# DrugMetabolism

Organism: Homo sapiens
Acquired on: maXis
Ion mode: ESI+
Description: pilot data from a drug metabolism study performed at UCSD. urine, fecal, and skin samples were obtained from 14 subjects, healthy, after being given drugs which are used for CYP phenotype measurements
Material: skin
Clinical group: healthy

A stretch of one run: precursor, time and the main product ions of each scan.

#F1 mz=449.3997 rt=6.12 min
85.096/27, 89.053/17, 95.080/23, 133.097/39, 135.114/100, 137.091/14, 163.072/16, 167.103/18, 175.147/75, 193.158/43, 211.169/27, 239.235/51, 269.249/84, 311.293/19, 361.348/17, 447.327/21, 447.381/14, 449.398/64

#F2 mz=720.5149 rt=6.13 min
87.039/65, 99.077/36, 101.091/22, 108.083/40, 115.073/17, 117.086/100, 133.082/20, 137.102/43, 157.119/37, 166.128/40, 175.132/79, 195.147/17, 233.172/68, 349.263/21, 717.542/91, 718.446/24, 718.490/19, 718.553/32

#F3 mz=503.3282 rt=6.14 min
89.054/28, 99.075/14, 109.097/22, 127.145/15, 135.111/19, 203.154/21, 223.171/14, 235.128/14, 277.215/15, 307.116/15, 308.112/18, 363.172/56, 391.193/37, 427.391/16, 447.267/66, 449.274/14, 501.363/46, 503.327/100

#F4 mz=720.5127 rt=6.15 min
87.039/42, 99.077/20, 101.092/34, 108.081/59, 115.071/22, 117.087/83, 137.105/47, 157.120/47, 166.126/56, 175.130/77, 204.154/23, 233.175/52, 291.217/31, 349.259/32, 407.301/21, 717.543/100, 718.448/25, 718.547/70

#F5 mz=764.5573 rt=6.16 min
101.090/27, 108.080/36, 115.071/29, 117.088/81, 137.104/54, 157.123/28, 166.126/47, 175.130/100, 195.145/25, 204.153/37, 233.173/74, 262.197/30, 291.220/51, 320.239/20, 465.378/21, 760.564/21, 761.517/27, 761.570/41

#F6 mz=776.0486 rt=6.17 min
101.092/29, 117.086/86, 175.131/49, 186.124/93, 215.145/44, 233.175/35, 235.157/29, 244.166/45, 273.182/57, 302.208/37, 331.224/35, 389.252/36, 447.294/44, 505.333/52, 621.419/47, 679.469/40, 692.498/29, 773.579/100

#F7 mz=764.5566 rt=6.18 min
99.076/30, 101.091/26, 108.081/45, 115.071/38, 117.087/79, 137.103/41, 157.120/28, 166.126/47, 175.132/100, 195.148/31, 204.153/46, 224.169/18, 233.174/93, 262.196/43, 291.217/45, 349.257/18, 760.562/18, 761.568/18

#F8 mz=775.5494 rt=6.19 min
115.072/38, 117.087/70, 157.119/56, 175.129/92, 185.117/39, 186.122/100, 215.144/69, 233.176/52, 244.164/88, 273.186/54, 302.206/52, 389.248/55, 447.298/57, 505.334/62, 563.380/66, 621.417/48, 737.499/39, 773.572/86

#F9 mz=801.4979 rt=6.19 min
117.088/9, 175.131/10, 263.016/9, 309.025/9, 323.086/12, 337.020/10, 355.030/94, 356.033/13, 411.090/27, 412.096/8, 467.153/12, 541.229/18, 597.286/21, 727.426/20, 797.515/100, 798.520/81, 799.522/31, 799.587/35

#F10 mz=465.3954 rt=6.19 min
99.110/16, 109.097/25, 127.107/27, 133.100/27, 151.112/23, 173.130/19, 177.111/20, 191.139/14, 209.151/100, 210.158/21, 239.229/19, 283.176/27, 327.195/22, 448.384/16, 449.385/13, 463.351/14, 463.384/15, 465.395/27

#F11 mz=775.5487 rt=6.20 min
117.087/60, 157.100/36, 157.118/33, 175.132/74, 186.123/76, 215.144/99, 233.173/45, 244.164/100, 273.186/72, 302.206/30, 331.223/49, 389.250/51, 447.293/57, 505.335/62, 563.375/37, 621.418/44, 773.574/60, 775.544/82

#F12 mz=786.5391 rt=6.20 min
175.130/1, 244.163/1, 309.235/1, 365.133/2, 411.362/1, 447.297/1, 588.529/2, 604.531/1, 766.572/1, 767.603/1, 782.545/1, 782.587/3, 783.592/41, 783.673/2, 784.062/4, 784.599/18, 785.020/1, 786.539/100

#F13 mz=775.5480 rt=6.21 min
99.077/35, 115.072/43, 117.087/67, 157.100/39, 175.131/59, 186.122/100, 215.145/88, 233.174/41, 244.165/62, 273.184/62, 302.208/48, 389.254/39, 447.293/56, 505.333/45, 563.378/45, 621.422/38, 679.459/42, 737.501/36

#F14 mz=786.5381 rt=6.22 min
117.087/1, 175.131/2, 186.123/2, 273.192/1, 365.135/2, 389.267/2, 411.358/2, 447.292/1, 604.535/2, 679.455/1, 766.576/1, 775.541/1, 782.582/3, 783.595/36, 784.059/3, 784.482/1, 784.597/16, 786.538/100

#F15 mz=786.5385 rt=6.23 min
99.075/1, 117.088/1, 157.105/1, 175.136/1, 186.128/1, 215.140/1, 273.192/1, 365.120/1, 505.346/1, 563.378/1, 604.533/3, 766.583/1, 767.584/1, 782.566/2, 783.594/34, 784.055/4, 784.597/15, 786.539/100

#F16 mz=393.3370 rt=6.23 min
81.064/6, 121.099/7, 127.035/35, 145.097/14, 147.113/11, 159.115/17, 173.131/5, 183.098/9, 197.125/6, 225.150/7, 239.162/15, 241.195/8, 253.179/10, 267.193/17, 309.244/9, 337.274/7, 391.295/8, 393.339/100

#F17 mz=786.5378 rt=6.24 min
157.122/1, 186.127/1, 215.145/2, 244.164/1, 365.132/1, 411.359/1, 447.294/2, 604.529/1, 679.462/1, 775.555/1, 782.499/1, 782.585/2, 783.056/1, 783.595/35, 784.057/5, 784.199/1, 784.597/14, 786.538/100

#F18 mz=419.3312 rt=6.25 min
85.096/14, 121.097/4, 127.144/17, 149.021/100, 150.024/4, 161.093/3, 167.032/9, 189.129/3, 201.130/2, 239.146/3, 271.240/2, 281.190/3, 293.175/4, 399.357/3, 403.355/3, 417.331/4, 417.373/3, 419.331/72

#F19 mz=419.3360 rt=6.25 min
81.065/3, 85.096/15, 127.146/15, 133.083/5, 135.079/4, 149.021/100, 150.025/7, 161.093/4, 167.029/6, 229.201/3, 239.146/4, 245.222/3, 257.221/3, 271.242/3, 281.190/5, 293.175/5, 417.330/5, 419.332/98

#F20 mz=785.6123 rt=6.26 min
117.087/3, 185.147/3, 311.291/2, 326.281/2, 331.230/2, 349.243/2, 411.360/5, 447.293/2, 485.330/2, 766.599/2, 781.564/11, 782.520/3, 782.580/8, 783.596/91, 784.070/7, 785.610/100

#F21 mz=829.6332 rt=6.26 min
87.041/1, 115.072/2, 117.089/2, 151.107/1, 175.131/3, 199.169/2, 204.153/1, 233.172/2, 291.217/1, 293.174/1, 326.282/1, 475.388/1, 531.386/1, 652.580/1, 825.599/9, 826.602/6, 827.621/41, 829.635/100

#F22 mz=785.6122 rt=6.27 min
117.088/2, 163.074/2, 175.132/3, 186.122/2, 195.147/1, 233.174/2, 291.218/2, 307.269/2, 311.210/2, 411.359/2, 608.571/1, 781.570/10, 782.492/2, 782.581/10, 783.469/2, 783.594/57, 784.064/5, 785.611/100

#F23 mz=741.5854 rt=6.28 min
117.087/5, 149.057/2, 185.154/3, 279.229/2, 409.267/2, 411.361/2, 421.353/2, 465.376/2, 496.832/2, 737.527/4, 737.568/3, 738.551/8, 739.567/93, 741.583/100

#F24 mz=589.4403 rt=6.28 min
115.108/62, 117.086/100, 133.082/10, 171.136/100, 172.138/10, 173.150/37, 175.130/75, 233.175/40, 347.246/12, 349.257/14, 411.360/13, 445.370/11, 586.057/12, 586.351/13, 586.473/36, 587.373/15, 587.435/40, 589.443/46

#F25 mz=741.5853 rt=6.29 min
175.133/4, 199.146/2, 293.212/1, 299.060/2, 397.283/2, 679.463/1, 737.549/3, 738.506/3, 738.554/3, 738.634/2, 739.426/2, 739.567/70, 741.582/100

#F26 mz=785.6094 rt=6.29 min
117.087/3, 157.097/1, 175.131/2, 199.168/4, 233.177/3, 283.172/1, 365.141/1, 411.363/3, 422.335/1, 505.337/1, 781.568/8, 781.675/1, 782.519/3, 782.579/5, 782.637/2, 783.463/2, 783.593/45, 785.610/100

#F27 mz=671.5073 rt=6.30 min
117.088/4, 133.082/2, 157.120/3, 177.114/3, 195.119/3, 323.260/3, 325.270/4, 337.230/2, 377.326/17, 378.330/3, 411.360/13, 412.369/5, 423.368/3, 425.383/3, 667.523/3, 668.513/9, 669.523/13, 671.507/100

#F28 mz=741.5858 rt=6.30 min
117.087/2, 133.082/2, 141.162/2, 175.129/2, 185.154/1, 233.173/1, 279.231/2, 323.262/2, 397.348/2, 438.288/2, 443.333/2, 496.336/1, 737.552/3, 738.487/2, 738.555/4, 739.431/1, 739.567/66, 741.583/100

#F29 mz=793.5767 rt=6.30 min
101.093/18, 108.083/31, 115.074/23, 117.087/72, 137.105/27, 157.119/25, 173.117/17, 175.132/100, 204.153/34, 233.174/92, 262.197/32, 300.223/18, 367.265/17, 775.530/35, 789.579/18, 790.594/28, 791.532/28, 791.577/25

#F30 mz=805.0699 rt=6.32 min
81.026/56, 115.071/51, 117.087/100, 133.083/57, 175.131/82, 185.112/67, 186.122/80, 214.134/53, 233.173/68, 273.186/86, 325.275/76, 447.293/82, 505.334/63, 509.407/92, 563.381/59, 621.412/64, 679.462/61, 801.600/95
